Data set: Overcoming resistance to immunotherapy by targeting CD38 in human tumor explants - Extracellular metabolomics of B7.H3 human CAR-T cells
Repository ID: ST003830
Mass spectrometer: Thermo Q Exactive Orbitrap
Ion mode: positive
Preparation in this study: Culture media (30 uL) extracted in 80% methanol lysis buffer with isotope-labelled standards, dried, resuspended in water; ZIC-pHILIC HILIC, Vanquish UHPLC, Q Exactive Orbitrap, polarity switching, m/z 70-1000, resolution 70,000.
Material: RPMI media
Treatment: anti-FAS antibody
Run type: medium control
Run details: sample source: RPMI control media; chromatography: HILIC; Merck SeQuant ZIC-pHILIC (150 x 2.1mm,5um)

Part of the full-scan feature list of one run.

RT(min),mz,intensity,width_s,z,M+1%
0.28,85.076,2.2e6,5,-,-
0.28,103.087,7.2e5,6,-,-
0.38,85.076,1.8e6,5,-,-
0.38,103.087,8.0e5,5,-,-
0.46,140.082,3.4e6,5,-,-
0.46,137.082,3.3e6,5,-,-
0.46,101.071,2.4e6,5,-,-
0.46,151.098,1.9e6,5,-,-
0.46,97.076,1.9e6,5,-,-
0.46,117.066,1.4e6,5,-,-
0.46,170.093,1.2e6,5,-,-
0.46,155.093,1.2e6,5,-,-
0.46,193.109,1.1e6,5,-,-
0.46,167.093,1.1e6,5,-,-
0.46,139.098,1.1e6,5,-,-
0.46,85.076,1.1e6,5,-,-
0.46,145.097,1.0e6,5,-,-
0.46,115.087,9.8e5,5,-,-
0.46,126.103,9.3e5,5,-,-
0.46,123.067,9.1e5,5,-,-
0.46,141.077,8.8e5,5,-,-
0.46,103.087,8.8e5,5,-,-
0.46,169.109,8.7e5,5,-,-
0.46,144.113,8.1e5,5,-,-
0.46,131.082,7.8e5,5,-,-
0.46,142.098,7.6e5,5,-,-
0.46,89.071,7.4e5,5,-,-
0.46,102.066,7.4e5,5,-,-
0.46,150.103,7.0e5,5,-,-
0.46,197.104,7.0e5,5,-,-
0.46,194.104,6.9e5,5,-,-
0.46,116.082,6.5e5,5,-,-
0.46,176.093,6.0e5,5,-,-
0.46,87.055,6.0e5,5,-,-
0.46,205.109,5.9e5,5,-,-
0.46,111.092,5.8e5,5,-,-
0.46,209.103,5.8e5,5,-,-
0.46,142.061,5.7e5,5,-,-
0.46,208.120,5.4e5,5,-,-
0.46,183.088,5.1e5,5,-,-
